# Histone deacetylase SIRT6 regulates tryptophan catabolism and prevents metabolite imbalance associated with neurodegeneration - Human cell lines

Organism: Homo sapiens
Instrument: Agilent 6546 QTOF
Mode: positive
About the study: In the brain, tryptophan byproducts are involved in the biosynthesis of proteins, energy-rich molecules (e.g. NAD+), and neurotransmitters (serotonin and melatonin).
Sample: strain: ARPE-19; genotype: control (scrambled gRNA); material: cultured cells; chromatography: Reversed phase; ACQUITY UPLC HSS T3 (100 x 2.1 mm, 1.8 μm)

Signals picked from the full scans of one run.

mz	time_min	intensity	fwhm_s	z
873.615	7.17	5.2e5	8	1
873.900	7.17	5.0e5	8	-
258.113	7.17	4.7e5	5	2
874.043	7.17	4.3e5	8	-
873.471	7.17	4.2e5	8	1
515.218	7.17	3.7e5	5	1
874.184	7.17	3.5e5	9	1
873.328	7.17	3.0e5	9	-
874.326	7.17	3.0e5	10	1
329.149	7.19	2.1e5	5	1
190.107	7.19	1.5e5	6	-
320.590	7.21	2.7e5	5	2
171.099	7.25	7.5e5	5	1
149.117	7.25	1.4e5	6	-
265.154	7.27	4.1e5	5	1
247.173	7.27	3.8e5	5	1
393.209	7.27	2.2e5	6	1
245.187	7.31	8.2e6	5	1
267.168	7.31	2.1e5	5	1
422.159	7.34	3.1e5	6	1
217.097	7.38	2.3e5	5	1
171.099	7.40	2.9e5	6	-
362.241	7.42	1.9e6	5	1
340.259	7.42	6.1e5	5	1
266.139	7.44	4.4e5	6	1
215.125	7.44	1.7e5	13	1
377.145	7.46	1.8e5	5	1
437.235	7.46	1.7e5	5	-
245.186	7.50	2.2e6	5	1
209.128	7.52	2.8e5	6	1
329.149	7.57	2.9e5	5	1
180.065	7.61	5.9e5	5	1
202.047	7.61	1.8e5	5	1
161.034	7.61	1.7e5	5	-
481.261	7.61	1.5e5	5	1
175.034	7.63	2.8e5	8	1
279.170	7.63	1.8e5	5	-
335.107	7.67	2.2e7	5	1
357.088	7.67	9.1e5	5	1
258.170	7.67	3.1e5	6	1
428.204	7.71	2.5e5	6	1
450.186	7.71	1.5e5	6	1
89.507	7.73	1.5e5	160	-
81.521	7.75	1.6e5	320	-
279.170	7.77	3.8e5	6	1
475.325	7.86	2.4e5	5	1
120.056	7.90	3.1e5	5	-
260.185	7.90	1.5e5	6	-
64.026	7.94	2.3e5	19	-
412.209	7.94	1.5e5	9	1
281.096	7.96	3.0e6	5	1
279.170	7.96	6.8e5	8	1
272.129	7.96	1.5e5	6	2
381.100	8.00	6.4e5	6	2
260.186	8.02	2.5e5	6	1
194.082	8.07	5.4e6	5	1
216.063	8.07	1.8e6	5	1
409.137	8.07	2.9e5	5	-
232.037	8.07	2.9e5	5	-
76.039	8.07	2.7e5	5	-
991.189	8.09	5.5e5	18	1
991.252	8.09	5.4e5	18	1
991.314	8.09	5.2e5	18	1
991.126	8.09	5.0e5	18	-
991.377	8.09	4.8e5	18	1
991.063	8.09	4.0e5	16	2
991.440	8.09	3.9e5	18	1
933.002	8.09	3.5e5	18	1
932.943	8.09	3.3e5	18	1
933.061	8.09	3.2e5	18	1
932.884	8.09	3.0e5	16	-
933.120	8.09	2.9e5	18	1
991.000	8.09	2.8e5	16	2
933.179	8.09	2.4e5	18	1
933.237	8.09	2.0e5	18	1
990.937	8.09	1.6e5	18	1
932.765	8.09	1.6e5	16	-
932.824	8.11	2.3e5	18	1
991.627	8.11	1.8e5	18	1
272.186	8.15	1.8e5	5	-
313.154	8.15	1.6e5	5	-
272.131	8.21	1.6e5	5	1
204.123	8.25	1.9e5	10	-
260.186	8.28	4.5e5	5	1
198.128	8.36	8.7e5	5	1
321.598	8.36	5.4e5	6	2
291.116	8.40	3.3e5	6	1
130.159	8.46	6.1e5	5	1
339.101	8.59	1.7e5	6	1
309.128	8.61	1.2e7	5	1
331.109	8.61	1.0e6	6	1
639.228	8.61	5.0e5	5	1
347.082	8.61	1.9e5	6	1
617.245	8.61	1.4e5	4	1
355.063	8.63	1.1e6	6	1
238.107	8.63	1.5e5	5	-
353.118	8.67	1.4e7	8	1
375.098	8.67	9.3e5	6	1
705.225	8.67	1.7e5	4	-
727.207	8.67	1.6e5	4	1
335.106	8.69	6.3e5	5	1
218.211	8.84	3.7e5	6	1
287.233	8.90	1.5e5	5	-
185.115	9.01	7.6e6	5	1
163.133	9.01	2.1e6	5	1
180.160	9.01	3.5e5	5	1
107.070	9.01	2.4e5	5	-
201.089	9.01	1.6e5	5	-
160.043	9.03	5.8e5	5	1
357.088	9.03	5.7e5	5	1
335.106	9.03	4.2e5	5	1
229.141	9.24	3.7e5	5	1
186.222	9.28	1.8e5	6	1
241.069	9.34	3.9e6	6	1
159.065	9.34	9.7e5	6	1
236.113	9.34	9.2e5	6	1
257.042	9.34	4.7e5	6	1
456.125	9.38	7.2e5	6	1
273.167	9.40	2.0e5	6	-
332.243	9.40	1.9e5	6	1
288.217	9.47	1.5e5	5	-
207.099	9.49	3.4e5	5	1
456.125	9.53	2.1e5	6	1
669.204	9.53	1.9e5	5	1
425.137	9.86	5.6e5	6	1
246.243	9.86	3.2e5	6	1
144.138	9.88	1.9e5	6	-
528.180	9.97	1.1e6	5	1
550.161	9.97	7.7e5	5	1
353.116	9.97	2.6e5	5	1
687.214	10.07	1.8e5	5	1
357.088	10.22	3.6e6	5	1
335.106	10.22	3.2e6	5	1
691.186	10.22	1.5e6	4	1
160.043	10.22	1.0e6	5	1
373.062	10.22	4.7e5	5	1
380.163	10.22	2.6e5	5	1
176.071	10.22	2.3e5	5	-
352.132	10.22	2.1e5	5	1
191.104	10.28	1.5e5	20	1
360.274	10.30	1.6e5	6	1
528.179	10.32	3.1e5	5	1
687.214	10.32	2.7e5	6	1
550.161	10.32	1.5e5	5	1
266.173	10.36	4.8e5	5	1
244.191	10.36	4.4e5	5	1
144.138	10.45	1.7e5	5	-
279.039	10.72	1.6e5	5	-
299.110	10.74	1.7e5	6	-
274.274	10.78	3.2e5	5	1
213.146	10.80	3.0e5	5	1
290.269	10.87	2.3e5	6	1
343.295	10.99	2.4e5	6	1
345.087	11.16	2.6e5	6	1
207.135	11.16	1.9e5	5	1
227.125	11.22	2.9e5	5	1
224.146	11.39	1.4e5	5	1
158.154	11.47	1.2e6	5	1
172.170	11.49	2.8e6	5	1
272.258	11.49	1.4e5	6	1
158.154	11.64	7.2e5	5	1
271.188	11.72	1.8e5	6	-
657.234	11.78	1.9e5	174	-
309.131	11.97	5.5e5	5	1
300.290	11.97	1.6e5	6	1
277.180	11.99	1.9e5	6	1
172.170	12.03	6.0e5	5	1
258.279	12.20	2.1e5	6	1
304.300	12.24	2.7e5	6	1
398.242	12.43	3.9e6	5	1
421.317	12.43	3.3e6	5	1
393.286	12.43	3.2e6	5	1
773.493	12.43	9.8e5	5	1
376.259	12.43	9.6e5	5	1
414.215	12.43	3.5e5	5	1
460.269	12.58	1.6e5	6	1
186.185	12.68	3.7e5	5	1
288.253	12.68	1.5e5	6	1
209.190	12.72	1.5e6	10	1
90.507	12.72	7.0e5	148	-
191.179	12.72	5.5e5	5	1
153.127	12.72	2.9e5	10	1
91.505	12.72	2.8e5	147	-
135.117	12.72	2.0e5	10	1
111.020	12.74	1.9e5	150	-
285.203	12.74	1.5e5	6	-
184.986	12.85	1.5e5	153	-
332.331	12.95	1.5e5	6	1
64.035	12.97	2.1e5	5	-
284.331	13.08	8.1e5	8	1
65.019	13.10	1.7e5	504	-
214.216	13.37	5.8e5	5	1
140.068	13.48	4.0e5	125	-
64.035	13.48	2.2e5	58	-
64.016	13.68	6.4e6	500	-
312.362	13.75	6.4e5	9	1
105.042	13.77	1.7e5	449	-
370.201	13.79	2.7e5	5	1
347.125	13.79	2.6e5	5	1
790.558	13.83	1.6e5	203	-
313.235	13.91	1.7e5	13	1
243.135	14.06	1.9e5	14	1
64.035	14.19	2.1e5	13	-
219.174	14.52	1.7e5	6	1
281.172	14.56	1.1e6	5	1
259.190	14.56	2.9e5	5	1
304.248	14.56	1.9e5	5	1
144.982	14.71	3.9e5	180	1
124.087	14.71	1.6e5	150	1
301.141	14.73	3.2e5	8	1
279.159	14.73	1.9e5	6	1
324.217	14.73	1.7e5	8	1
60.044	14.77	3.7e5	303	-
256.263	14.85	3.0e5	5	1
270.243	14.87	9.9e5	8	1
252.232	14.87	1.6e5	8	1
90.977	15.04	1.6e5	233	-
425.214	15.31	5.4e5	5	1
448.290	15.31	3.6e5	5	1
644.493	15.48	1.7e5	13	1
709.514	15.52	4.2e5	79	-
600.467	15.52	2.9e5	13	1
605.423	15.52	2.0e5	13	1
556.441	15.58	4.0e5	13	1
561.396	15.58	3.3e5	11	1
512.415	15.61	5.7e5	13	1
540.446	15.61	1.5e5	13	1
517.371	15.63	4.3e5	13	1
473.344	15.65	7.3e5	11	1
468.389	15.65	5.5e5	11	1
685.435	15.65	3.2e5	76	-
496.420	15.65	2.4e5	13	1
429.318	15.67	1.1e6	13	1
424.363	15.67	3.8e5	13	1
452.394	15.67	2.8e5	13	1
385.292	15.69	7.0e5	11	1
408.368	15.69	4.2e5	11	1
380.337	15.69	3.0e5	13	1
364.342	15.69	2.8e5	13	1
341.266	15.88	4.7e5	6	1
297.240	15.88	3.3e5	6	1
663.463	16.13	1.7e5	15	1
658.509	16.15	2.4e5	15	1
417.297	16.21	4.7e5	8	1
373.271	16.21	3.9e5	8	1
440.373	16.21	3.3e5	6	1
571.460	16.21	1.8e5	16	-
461.323	16.21	1.6e5	6	1
526.431	16.25	7.2e5	16	1
482.405	16.27	7.6e5	16	1
443.334	16.29	1.6e6	16	-
422.384	16.29	6.2e5	16	1
438.378	16.29	5.7e5	16	-
378.357	16.29	4.1e5	15	-
466.410	16.29	3.7e5	16	-
356.285	16.29	1.5e5	18	-
614.483	16.32	3.8e5	15	-
619.438	16.32	2.7e5	15	1
570.457	16.36	5.4e5	16	-
575.412	16.36	4.4e5	15	1
531.386	16.38	5.9e5	16	1
554.462	16.40	1.6e5	16	1
487.360	16.42	1.1e6	16	1
510.436	16.42	3.3e5	16	-
399.308	16.44	1.1e6	16	1
355.282	16.44	7.0e5	16	-
394.352	16.44	4.9e5	16	1
444.337	16.44	4.5e5	16	1
350.326	16.44	1.6e5	18	-
439.382	16.44	1.5e5	16	-
915.761	16.52	1.7e5	112	1
413.266	16.67	3.1e5	8	1
436.342	16.67	2.1e5	8	1
628.498	16.94	1.5e5	21	1
584.473	16.96	2.1e5	21	1
589.428	16.98	1.7e5	21	1
540.446	17.00	3.0e5	20	1
545.402	17.00	2.4e5	20	1
413.324	17.03	5.0e5	10	1
501.376	17.03	4.2e5	13	1
496.420	17.03	3.0e5	20	1
369.297	17.03	2.8e5	11	1
408.368	17.03	2.1e5	21	1
457.350	17.05	7.2e5	14	1
452.394	17.05	2.3e5	21	1
736.542	17.11	5.5e5	28	1
102.128	17.13	3.7e5	43	-
612.504	17.21	2.2e5	8	1
568.478	17.23	4.2e5	8	1
74.096	17.23	1.5e5	39	-
436.400	17.26	1.2e6	11	1
524.452	17.26	7.5e5	10	1
489.356	17.26	4.3e5	8	1
938.837	17.26	3.3e5	9	1
912.821	17.26	2.2e5	9	1
864.764	17.26	1.5e5	10	1
480.426	17.28	9.4e5	10	1
392.373	17.28	8.1e5	11	1
708.512	17.30	3.6e6	16	1
721.506	17.36	1.8e5	21	-
685.435	17.40	3.8e5	20	1
122.097	17.40	1.4e5	53	1
80.948	17.44	1.7e5	10	-
64.016	17.49	1.3e7	11	1
105.042	17.49	3.9e5	10	1
132.003	17.49	1.6e5	9	-
90.977	17.51	1.9e6	9	1
226.951	17.51	5.2e5	9	1
158.964	17.51	4.8e5	8	1
101.071	17.55	3.4e5	51	1
701.409	17.55	3.2e5	19	1
118.086	17.57	4.0e6	6	1
140.068	17.59	1.3e6	16	1
156.042	17.59	8.2e5	9	1
136.062	17.59	2.9e5	8	1
144.982	17.74	8.3e5	30	-
146.980	17.74	3.7e5	29	1
790.558	17.76	2.7e5	11	1
145.170	17.76	2.7e5	9	1
308.091	17.78	2.2e5	10	1
223.988	17.78	1.7e5	10	1
117.139	17.82	1.9e5	6	-
151.035	17.88	1.7e5	8	1
801.904	17.88	1.4e5	11	2
90.507	17.90	8.0e6	9	-
184.986	17.90	4.5e6	8	1
91.505	17.90	2.8e6	9	1
111.020	17.90	2.3e6	9	-
112.018	17.90	9.7e5	9	-
143.959	17.90	6.5e5	8	1
91.008	17.90	5.8e5	9	-
92.504	17.90	5.1e5	9	-
69.994	17.90	4.3e5	9	-
92.006	17.90	3.3e5	9	-
73.532	17.90	2.8e5	9	-
188.979	17.90	2.7e5	8	1
99.969	17.90	2.6e5	8	-
111.522	17.90	2.4e5	9	-
140.996	17.90	2.0e5	8	1
70.991	17.90	1.7e5	9	-
124.964	17.90	1.5e5	9	-
113.017	17.90	1.4e5	9	-
167.013	17.94	2.6e5	9	1
140.962	17.94	1.5e5	10	-
89.008	17.97	5.8e5	11	-
181.988	17.97	2.2e5	10	1
125.986	17.97	1.8e5	10	-
81.521	17.99	9.0e5	15	-
61.007	17.99	2.5e5	14	-
657.234	18.17	2.5e5	35	1
60.044	18.40	1.0e6	6	1
89.507	19.22	5.0e6	64	-
110.020	19.22	5.4e5	64	-
122.964	19.22	1.8e5	66	1
172.956	19.24	1.5e5	96	-
88.509	19.26	3.8e5	60	-
90.008	19.28	4.8e5	65	-
182.985	19.30	1.5e6	66	1
141.959	19.30	9.8e5	64	1
68.993	19.34	2.1e5	68	-
